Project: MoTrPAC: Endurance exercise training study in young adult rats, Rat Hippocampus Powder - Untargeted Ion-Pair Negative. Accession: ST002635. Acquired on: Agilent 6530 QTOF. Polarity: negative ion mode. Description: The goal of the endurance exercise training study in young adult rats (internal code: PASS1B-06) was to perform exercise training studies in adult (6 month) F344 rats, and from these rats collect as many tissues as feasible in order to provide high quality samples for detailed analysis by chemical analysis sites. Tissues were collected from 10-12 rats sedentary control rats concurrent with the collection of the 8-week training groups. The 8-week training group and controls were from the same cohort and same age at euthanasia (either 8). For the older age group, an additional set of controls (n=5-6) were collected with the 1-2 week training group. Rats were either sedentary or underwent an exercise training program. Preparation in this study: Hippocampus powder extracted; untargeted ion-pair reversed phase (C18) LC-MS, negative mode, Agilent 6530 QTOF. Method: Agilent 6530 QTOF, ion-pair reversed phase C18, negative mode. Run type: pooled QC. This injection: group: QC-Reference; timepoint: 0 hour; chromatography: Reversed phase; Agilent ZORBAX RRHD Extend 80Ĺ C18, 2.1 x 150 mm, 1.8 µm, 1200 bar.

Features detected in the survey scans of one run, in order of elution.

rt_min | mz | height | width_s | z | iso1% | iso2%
17.24 | 1189.440 | 9.3e2 | 30 | - | - | -
17.24 | 971.598 | 8.9e2 | 9 | - | - | -
17.24 | 1101.710 | 8.8e2 | 25 | - | - | -
17.24 | 706.379 | 8.8e2 | 8 | - | - | -
17.26 | 734.620 | 1.8e3 | 30 | - | - | -
17.26 | 945.562 | 1.6e3 | 9 | - | - | -
17.26 | 903.578 | 1.1e3 | 30 | - | - | -
17.26 | 838.600 | 1.1e3 | 6 | - | - | -
17.26 | 633.038 | 8.3e2 | 9 | - | - | -
17.26 | 1020.493 | 7.7e2 | 45 | - | - | -
17.28 | 472.346 | 1.5e3 | 6 | 1 | 44 | -
17.28 | 681.606 | 9.4e2 | 16 | - | - | -
17.28 | 948.556 | 8.5e2 | 20 | - | - | -
17.28 | 751.609 | 7.2e2 | 8 | - | - | -
17.29 | 327.196 | 2.0e3 | 16 | - | - | -
17.29 | 752.543 | 1.0e3 | 7 | - | - | -
17.29 | 742.540 | 9.3e2 | 23 | - | - | -
17.29 | 938.604 | 8.1e2 | 8 | - | - | -
17.29 | 941.546 | 7.4e2 | 4 | - | - | -
17.29 | 630.547 | 7.3e2 | 8 | - | - | -
17.29 | 966.597 | 7.2e2 | 6 | - | - | -
17.31 | 297.153 | 1.7e3 | 52 | - | - | -
17.31 | 912.624 | 1.1e3 | 7 | - | - | -
17.31 | 815.559 | 9.4e2 | 25 | - | - | -
17.31 | 1076.434 | 7.3e2 | 10 | - | - | -
17.33 | 775.590 | 1.4e3 | 36 | - | - | -
17.33 | 716.603 | 1.2e3 | 13 | - | - | -
17.33 | 1161.474 | 1.1e3 | 11 | - | - | -
17.33 | 855.594 | 9.5e2 | 20 | - | - | -
17.33 | 967.572 | 7.8e2 | 9 | - | - | -
17.33 | 491.326 | 7.3e2 | 10 | - | - | -
17.33 | 1134.455 | 7.3e2 | 9 | - | - | -
17.33 | 992.527 | 7.2e2 | 14 | - | - | -
17.34 | 970.536 | 1.1e3 | 8 | - | - | -
17.34 | 852.617 | 8.5e2 | 12 | - | - | -
17.36 | 966.914 | 1.8e3 | 10 | - | - | -
17.36 | 382.257 | 1.3e3 | 8 | - | - | -
17.36 | 894.615 | 9.6e2 | 11 | - | - | -
17.36 | 1183.457 | 8.2e2 | 11 | - | - | -
17.36 | 141.017 | 7.3e2 | 9 | - | - | -
17.38 | 654.595 | 1.2e3 | 23 | - | - | -
17.39 | 1132.496 | 8.2e2 | 13 | - | - | -
17.41 | 797.559 | 1.2e3 | 12 | - | - | -
17.41 | 735.627 | 8.1e2 | 9 | - | - | -
17.41 | 917.551 | 7.9e2 | 8 | - | - | -
17.41 | 838.564 | 7.8e2 | 6 | - | - | -
17.43 | 850.534 | 1.9e3 | 21 | - | - | -
17.43 | 1018.477 | 1.9e3 | 31 | - | - | -
17.43 | 749.618 | 1.5e3 | 15 | - | - | -
17.43 | 925.562 | 1.1e3 | 37 | - | - | -
17.44 | 878.515 | 2.3e3 | 23 | - | - | -
17.46 | 785.596 | 1.1e3 | 17 | - | - | -
